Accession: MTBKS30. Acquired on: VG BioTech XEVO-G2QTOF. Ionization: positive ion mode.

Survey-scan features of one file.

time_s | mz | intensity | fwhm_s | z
57 | 382.082 | 2.2e2 | 3 | -
57 | 383.078 | 1.7e2 | 3 | -
75 | 130.123 | 3.1e2 | 3 | -
77 | 132.138 | 4.6e2 | 3 | -
77 | 69.068 | 2.1e1 | 2 | -
93 | 130.124 | 5.1e1 | 4 | -
107 | 93.068 | 1.0e2 | 6 | -
108 | 93.075 | 8.2e1 | 4 | -
108 | 77.039 | 1.2e2 | 2 | -
109 | 103.053 | 1.7e2 | 2 | -
109 | 91.053 | 1.4e2 | 3 | -
109 | 121.064 | 1.4e3 | 5 | 1
109 | 103.056 | 1.1e2 | 2 | -
110 | 93.071 | 3.4e2 | 1 | -
116 | 202.179 | 5.9e2 | 5 | -
116 | 84.079 | 3.9e1 | 3 | -
124 | 151.074 | 4.0e2 | 4 | -
128 | 135.045 | 2.3e2 | 1 | -
129 | 89.037 | 1.2e2 | 3 | -
130 | 135.037 | 1.2e2 | 3 | -
133 | 145.027 | 4.2e2 | 2 | -
133 | 89.106 | 3.3e2 | 2 | -
133 | 117.038 | 9.4e1 | 5 | -
133 | 163.039 | 1.3e3 | 2 | -
133 | 135.044 | 2.9e2 | 5 | -
133 | 252.146 | 2.2e2 | 2 | -
134 | 117.033 | 2.9e2 | 2 | -
134 | 145.030 | 2.1e2 | 7 | -
134 | 234.111 | 1.8e2 | 2 | -
134 | 72.079 | 2.3e2 | 2 | -
136 | 131.049 | 4.1e1 | 2 | -
144 | 72.078 | 4.2e2 | 6 | -
145 | 136.047 | 2.0e2 | 2 | -
145 | 118.037 | 1.1e2 | 2 | -
145 | 234.112 | 2.2e3 | 4 | -
145 | 89.106 | 1.1e3 | 4 | -
145 | 251.139 | 7.3e3 | 4 | 1
145 | 145.028 | 1.9e3 | 4 | 1
145 | 89.039 | 5.4e2 | 4 | -
145 | 115.086 | 2.2e2 | 2 | -
145 | 107.052 | 1.8e2 | 4 | -
145 | 204.103 | 8.9e1 | 1 | -
145 | 133.028 | 8.2e1 | 1 | -
146 | 163.039 | 8.5e3 | 4 | 1
146 | 135.043 | 1.5e3 | 4 | -
146 | 117.033 | 1.1e3 | 4 | 1
146 | 72.081 | 5.5e2 | 5 | -
146 | 107.047 | 1.8e2 | 1 | -
146 | 134.038 | 3.8e1 | 4 | -
146 | 89.108 | 1.0e3 | 4 | -
146 | 235.114 | 3.0e2 | 4 | -
146 | 79.055 | 8.0e1 | 4 | -
146 | 79.051 | 6.3e1 | 3 | -
146 | 114.088 | 3.4e1 | 2 | -
149 | 165.045 | 7.0e1 | 4 | -
152 | 206.042 | 1.9e2 | 2 | -
153 | 132.045 | 9.5e1 | 2 | -
159 | 355.105 | 5.2e2 | 2 | -
161 | 177.055 | 1.7e3 | 4 | -
161 | 145.028 | 8.4e2 | 3 | -
161 | 265.155 | 1.3e3 | 4 | -
161 | 117.033 | 3.5e2 | 4 | -
166 | 691.181 | 3.9e2 | 4 | -
173 | 89.039 | 9.5e1 | 4 | -
174 | 177.054 | 2.4e3 | 4 | 1
174 | 265.155 | 2.1e3 | 4 | -
174 | 145.028 | 1.5e3 | 4 | -
174 | 149.061 | 2.5e2 | 3 | -
174 | 117.034 | 4.3e2 | 3 | -
175 | 134.036 | 6.1e1 | 4 | -
176 | 89.108 | 9.6e1 | 3 | -
183 | 163.038 | 7.0e3 | 5 | -
183 | 145.028 | 3.2e3 | 5 | -
184 | 135.044 | 2.3e3 | 6 | 1
184 | 117.033 | 2.2e3 | 5 | 1
184 | 89.038 | 1.7e3 | 5 | 1
184 | 107.049 | 3.4e2 | 4 | -
185 | 79.055 | 1.5e2 | 4 | -
185 | 164.039 | 4.9e2 | 5 | -
188 | 147.039 | 3.8e1 | 4 | -
188 | 146.029 | 1.0e2 | 3 | -
191 | 107.046 | 6.7e1 | 5 | -
192 | 135.046 | 1.7e2 | 5 | -
198 | 427.103 | 4.4e1 | 2 | -
198 | 325.066 | 1.4e2 | 1 | -
199 | 541.150 | 8.7e1 | 2 | -
204 | 145.028 | 1.2e3 | 3 | -
204 | 117.033 | 6.4e2 | 3 | -
204 | 89.039 | 5.0e2 | 5 | -
208 | 240.160 | 7.1e3 | 5 | 1
208 | 140.107 | 2.6e3 | 5 | 1
208 | 112.076 | 1.1e3 | 5 | -
208 | 94.066 | 1.9e2 | 4 | -
210 | 96.080 | 5.2e2 | 4 | -
211 | 83.048 | 1.4e2 | 4 | -
214 | 235.180 | 1.7e3 | 2 | -
215 | 87.097 | 5.5e1 | 3 | -
222 | 145.028 | 5.2e2 | 2 | -
222 | 117.033 | 1.9e2 | 3 | -
229 | 124.112 | 2.8e3 | 3 | 1
229 | 93.070 | 6.8e2 | 3 | -
229 | 224.165 | 7.6e3 | 4 | 1
229 | 67.055 | 1.2e2 | 3 | -
230 | 91.054 | 1.9e2 | 3 | -
234 | 651.234 | 1.5e2 | 5 | -
246 | 449.109 | 7.6e3 | 5 | -
246 | 153.018 | 4.5e2 | 5 | -
247 | 452.107 | 4.2e1 | 4 | -
265 | 122.027 | 5.6e2 | 4 | -
265 | 510.202 | 8.3e1 | 4 | -
265 | 527.204 | 8.1e1 | 3 | -
266 | 648.212 | 6.7e3 | 3 | 1
266 | 509.182 | 9.7e2 | 3 | 1
266 | 463.170 | 2.2e2 | 2 | -
266 | 651.228 | 1.4e2 | 3 | -
266 | 630.209 | 2.1e2 | 4 | -
266 | 464.189 | 5.7e1 | 3 | -
266 | 88.040 | 5.2e1 | 4 | -
267 | 631.217 | 1.8e2 | 2 | -
267 | 243.102 | 3.2e1 | 4 | -
282 | 509.161 | 7.9e1 | 3 | -
287 | 651.215 | 6.9e2 | 4 | -
287 | 491.170 | 6.9e2 | 5 | -
287 | 511.186 | 2.9e2 | 5 | -
287 | 445.166 | 1.4e2 | 5 | -
287 | 648.214 | 1.7e4 | 5 | -
287 | 509.182 | 3.3e3 | 5 | -
287 | 527.192 | 2.7e3 | 4 | 1
287 | 122.027 | 2.5e3 | 4 | -
287 | 499.195 | 5.1e2 | 4 | -
287 | 482.193 | 3.2e2 | 5 | -
287 | 88.039 | 1.0e2 | 2 | -
287 | 464.180 | 8.6e1 | 4 | -
287 | 500.211 | 5.8e1 | 10 | -
288 | 463.171 | 3.9e2 | 5 | -
288 | 429.161 | 1.6e2 | 3 | -
289 | 630.188 | 2.0e2 | 6 | -
290 | 650.177 | 9.7e1 | 6 | -
290 | 427.153 | 5.2e1 | 8 | -
290 | 510.182 | 6.7e2 | 10 | -
292 | 650.211 | 9.1e2 | 4 | -
292 | 630.200 | 8.5e2 | 4 | 1
293 | 649.216 | 2.7e3 | 4 | -
293 | 631.181 | 2.6e2 | 5 | -
293 | 445.160 | 1.2e2 | 6 | -
299 | 482.188 | 7.1e1 | 7 | -
300 | 607.151 | 6.7e2 | 6 | 1
300 | 491.158 | 1.2e2 | 7 | -
306 | 149.058 | 2.3e1 | 8 | -
306 | 511.174 | 8.4e1 | 6 | -
307 | 632.218 | 5.2e3 | 4 | -
307 | 493.185 | 4.5e2 | 4 | -
308 | 512.198 | 5.1e1 | 6 | -
311 | 227.072 | 4.5e1 | 8 | -
312 | 511.190 | 2.4e2 | 4 | -
314 | 493.186 | 6.1e2 | 7 | -
314 | 157.101 | 5.8e1 | 6 | -
315 | 494.182 | 1.8e2 | 6 | -
316 | 159.081 | 6.6e1 | 7 | -
319 | 151.074 | 3.9e1 | 7 | -
322 | 529.217 | 1.2e2 | 8 | -
323 | 451.141 | 7.1e1 | 6 | -
325 | 527.191 | 2.7e3 | 14 | -
325 | 509.182 | 8.8e2 | 9 | 1
325 | 481.187 | 4.4e2 | 7 | -
327 | 499.188 | 6.4e1 | 6 | -
327 | 486.181 | 4.1e1 | 12 | -
327 | 528.186 | 5.9e2 | 10 | -
327 | 463.173 | 2.2e2 | 6 | -
329 | 528.204 | 4.6e2 | 6 | -
329 | 482.177 | 1.1e2 | 4 | -
329 | 529.170 | 7.2e1 | 2 | -
329 | 201.093 | 5.4e1 | 7 | -
329 | 225.093 | 2.3e1 | 8 | -
333 | 509.190 | 2.2e2 | 5 | -
337 | 493.181 | 2.2e2 | 3 | -
337 | 164.040 | 3.5e2 | 2 | -
337 | 675.220 | 1.6e2 | 1 | 1
337 | 475.190 | 8.9e1 | 1 | -
337 | 494.197 | 1.3e2 | 1 | -
337 | 656.213 | 1.2e2 | 3 | -
338 | 674.231 | 7.5e2 | 2 | -
338 | 122.025 | 1.5e2 | 2 | -
338 | 493.188 | 1.7e2 | 4 | -
338 | 676.237 | 7.3e1 | 1 | -
338 | 164.036 | 2.6e2 | 2 | -
339 | 656.198 | 6.0e1 | 3 | -
341 | 133.066 | 3.8e1 | 5 | -
342 | 509.182 | 1.1e3 | 3 | 1
342 | 481.184 | 1.3e2 | 3 | -
342 | 492.180 | 1.3e2 | 2 | -
342 | 463.177 | 3.7e2 | 3 | 1
348 | 611.162 | 1.3e2 | 7 | -
348 | 512.213 | 1.1e2 | 5 | -
349 | 465.200 | 1.5e2 | 8 | -
349 | 171.078 | 4.7e1 | 10 | -
349 | 451.182 | 3.8e1 | 5 | -
350 | 483.202 | 1.6e3 | 8 | 1
350 | 493.185 | 2.0e2 | 10 | 1
351 | 447.174 | 5.6e1 | 8 | -
